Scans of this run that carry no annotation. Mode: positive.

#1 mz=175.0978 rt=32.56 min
top [over 50%]: 146.993,134.027,132.972. high [20 to 50%]: 158.177,148.152,160.019,119.061,157.200,135.027,107.100,130.934. mid [5 to 20%]: 146.116,105.102,120.853.

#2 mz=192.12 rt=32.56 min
top [over 50%]: 110.023,151.056. high [20 to 50%]: 164.977,150.057,175.039,173.971,163.944. mid [5 to 20%]: 124.101,136.124,152.038,133.104,176.810,59.889,112.116.

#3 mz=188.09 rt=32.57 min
top [over 50%]: 161.162,147.041,160.003. high [20 to 50%]: 171.208,148.091,144.978,145.972,128.004,80.913. mid [5 to 20%]: 159.207,101.914,141.944,121.968,126.945.

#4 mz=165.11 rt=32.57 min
top [over 50%]: 136.944,124.037. high [20 to 50%]: 123.067,148.030,122.039,146.962,121.046. mid [5 to 20%]: 118.959,138.128,133.074,136.053,94.021,70.032,150.089.

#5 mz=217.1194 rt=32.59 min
top [over 50%]: 175.051. high [20 to 50%]: 176.026,189.028,171.093,190.076,199.003. mid [5 to 20%]: 200.090,177.164,173.113,147.148,159.842,161.116,157.998,123.136.

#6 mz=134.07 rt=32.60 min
top [over 50%]: 107.049,93.038. high [20 to 50%]: 106.026,92.036. mid [5 to 20%]: 67.966,108.143,105.144,118.954,117.870. low [up to 5%]: 94.042,116.040,117.106.

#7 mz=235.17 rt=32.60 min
top [over 50%]: 179.034. high [20 to 50%]: 217.179. mid [5 to 20%]: 193.094,206.980,189.093,220.215,175.022,194.130,150.982. low [up to 5%]: 208.167,163.091,176.200,161.120,201.114.

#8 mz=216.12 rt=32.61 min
top [over 50%]: 175.130,188.034,174.050,189.182. high [20 to 50%]: 199.172,176.014,170.079,198.094. mid [5 to 20%]: 201.039,123.926,131.006,135.130,186.120,149.066.

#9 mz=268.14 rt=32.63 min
top [over 50%]: 212.042. mid [5 to 20%]: 241.060,252.130,249.872,227.076,239.989,226.082. low [up to 5%]: 253.095,228.166,197.206,183.997,166.003,208.080,222.173.

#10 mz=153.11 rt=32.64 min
top [over 50%]: 112.046,111.087,124.892. high [20 to 50%]: 135.093,110.070,136.117,126.037. mid [5 to 20%]: 109.092,80.940,96.974,137.848,95.108,107.034,83.021.

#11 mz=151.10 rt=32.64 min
top [over 50%]: 111.096,109.985,122.978,95.000,108.955,133.022. high [20 to 50%]: 133.962,124.087,106.908. mid [5 to 20%]: 81.051,122.074,93.964,108.057,136.091.

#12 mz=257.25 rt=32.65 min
top [over 50%]: 239.184,229.137,211.113,215.176. high [20 to 50%]: 229.967,214.033,240.262,241.050,175.018. mid [5 to 20%]: 213.181,177.175,215.848,191.162,102.961.

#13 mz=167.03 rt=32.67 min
top [over 50%]: 149.029. high [20 to 50%]: 124.977. mid [5 to 20%]: 138.983,111.085,126.018,112.036,120.901,140.101,107.073. low [up to 5%]: 93.005,98.981,124.135,135.040,98.065.

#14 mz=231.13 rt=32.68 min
top [over 50%]: 203.114,213.051. high [20 to 50%]: 190.105,189.036,191.094,214.155,203.994,188.089,174.931. mid [5 to 20%]: 148.939,147.058,145.185,185.107,216.164.

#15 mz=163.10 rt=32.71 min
top [over 50%]: 135.115. high [20 to 50%]: 136.051,145.096,121.128,122.102,146.014. mid [5 to 20%]: 107.073,95.020,147.907,80.953,93.021. low [up to 5%]: 142.972,119.126,109.086.

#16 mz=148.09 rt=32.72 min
top [over 50%]: 120.959. high [20 to 50%]: 107.111,119.950,133.171,130.075. mid [5 to 20%]: 79.963,106.065. low [up to 5%]: 105.113,131.127,78.944,108.125,94.959.

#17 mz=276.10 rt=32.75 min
top [over 50%]: 192.205,234.045,258.069,233.102,248.889,248.048,231.188. high [20 to 50%]: 176.125,227.225,149.055,178.123,93.074,230.028. mid [5 to 20%]: 259.229.

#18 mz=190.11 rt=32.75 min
top [over 50%]: 148.993,163.098. high [20 to 50%]: 173.185,162.124,172.114. mid [5 to 20%]: 150.173,108.005,148.020,108.887,144.081,159.128,122.084,128.985,84.100.

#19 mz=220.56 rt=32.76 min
top [over 50%]: 192.974,202.959,175.079,192.143,178.078. high [20 to 50%]: 202.088,178.945,164.093,177.019,136.088,160.041,135.112,137.003. mid [5 to 20%]: 161.086.

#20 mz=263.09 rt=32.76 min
top [over 50%]: 245.081,235.114,217.022. high [20 to 50%]: 246.115,221.005. mid [5 to 20%]: 192.050,220.268,222.093,182.180,183.068,193.900,202.168,235.966,201.232.

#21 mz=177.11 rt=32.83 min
top [over 50%]: 148.995,135.000,159.037,136.057,150.045,130.975. high [20 to 50%]: 121.077,137.043,95.011,162.082,159.999. mid [5 to 20%]: 131.910,108.935,148.130.

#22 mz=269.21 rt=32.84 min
top [over 50%]: 213.001,250.939,241.021. high [20 to 50%]: 252.960,225.212,212.052,227.146,198.877,209.107. mid [5 to 20%]: 223.122,227.942,158.858,208.203,128.966.

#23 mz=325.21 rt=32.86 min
top [over 50%]: 269.130. high [20 to 50%]: 268.171. mid [5 to 20%]: 284.099. low [up to 5%]: 308.247,216.030,307.207,279.032,213.081,211.906,247.137,297.254.

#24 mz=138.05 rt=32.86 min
top [over 50%]: 95.945,109.998,119.955. high [20 to 50%]: 95.037,97.107. mid [5 to 20%]: 111.120,93.871,92.083,109.116,108.010. low [up to 5%]: 82.093,80.009,54.898,67.990.

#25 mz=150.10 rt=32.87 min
top [over 50%]: 122.077,109.936,122.926. high [20 to 50%]: 133.033,109.046,107.944,131.972,134.939. mid [5 to 20%]: 106.957,105.905,121.021,104.114,97.110. low [up to 5%]: 133.910.

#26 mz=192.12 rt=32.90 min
top [over 50%]: 110.011,151.041. high [20 to 50%]: 150.030,163.951,174.976,164.963,174.135. mid [5 to 20%]: 149.028,163.189,151.964,111.056,136.017,132.860,176.926.

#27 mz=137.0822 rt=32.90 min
top [over 50%]: 94.938. high [20 to 50%]: 108.969,110.061. mid [5 to 20%]: 120.119,81.033,122.130. low [up to 5%]: 96.043,96.960,93.012,68.017,118.933,90.950,58.922,94.026.

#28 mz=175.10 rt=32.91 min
top [over 50%]: 147.029,134.058. high [20 to 50%]: 119.103,132.994,148.106,156.826. mid [5 to 20%]: 158.039,107.128,160.104,146.168,129.997,131.085,135.035,129.066.

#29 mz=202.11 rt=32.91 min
top [over 50%]: 175.072,161.099,173.996,162.102. high [20 to 50%]: 160.112,172.977,187.212,185.007,183.960. mid [5 to 20%]: 166.121,167.099,149.062,123.152,146.153.

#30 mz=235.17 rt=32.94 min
top [over 50%]: 179.035. mid [5 to 20%]: 217.125,207.230,188.972,193.006,220.102,151.150,205.907,163.078. low [up to 5%]: 110.958,175.077,189.784,191.046,164.082.

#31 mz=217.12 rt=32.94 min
top [over 50%]: 175.042,189.195. high [20 to 50%]: 199.075,176.133,190.096,177.224,147.096,157.137,200.129,171.029. mid [5 to 20%]: 173.135,174.227,188.131,171.926.

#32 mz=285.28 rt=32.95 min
top [over 50%]: 267.169,257.199,258.112,268.132. high [20 to 50%]: 241.191,245.266,239.188,243.041,214.187,161.178,227.161,187.129,200.972,240.208.

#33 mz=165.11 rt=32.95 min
top [over 50%]: 137.050,147.055. high [20 to 50%]: 123.978,123.023,122.032,118.979. mid [5 to 20%]: 148.091,137.866,108.974,136.123,81.026,125.042. low [up to 5%]: 96.952,150.167.

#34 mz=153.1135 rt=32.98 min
top [over 50%]: 112.023,135.023,111.049,109.975,125.022. high [20 to 50%]: 136.009. mid [5 to 20%]: 126.025,109.072,95.001,84.967,106.872,97.016,69.093,83.041.

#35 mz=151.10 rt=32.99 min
top [over 50%]: 110.980,109.917,123.003,124.073. high [20 to 50%]: 134.026,109.070,133.023. mid [5 to 20%]: 95.062,93.097,108.014. low [up to 5%]: 84.058,136.062,122.067,66.992.

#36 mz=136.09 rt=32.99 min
top [over 50%]: 94.995,109.008,107.987. high [20 to 50%]: 119.010,93.938,121.077. mid [5 to 20%]: 106.897,80.016,82.028. low [up to 5%]: 67.946,82.953.

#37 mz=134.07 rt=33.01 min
top [over 50%]: 92.866,107.056,105.950. mid [5 to 20%]: 117.086,108.018,67.909. low [up to 5%]: 114.057.

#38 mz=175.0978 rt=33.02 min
top [over 50%]: 81.956,149.001,135.021,148.051. high [20 to 50%]: 133.119,136.089,133.988,158.090,105.004,161.123. mid [5 to 20%]: 159.197,93.049,97.994,119.950.

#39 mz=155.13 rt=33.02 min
top [over 50%]: 114.075,112.044,138.152,126.859,108.878,137.051. mid [5 to 20%]: 94.937,139.956,86.870,97.966,115.040. low [up to 5%]: 93.114,71.917.

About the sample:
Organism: Ircinia campana
Instrument: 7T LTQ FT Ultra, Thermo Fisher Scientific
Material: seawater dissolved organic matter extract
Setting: near-shore hard bottom reef
Method: reverse phase LC, positive ESI, FT-ICR
Treatment: inhalant reef water
Dataset: MetaboLights MTBLS281 - GNPS Sponge exhalent seawater contains a unique chemical profile of dissolved organic matter
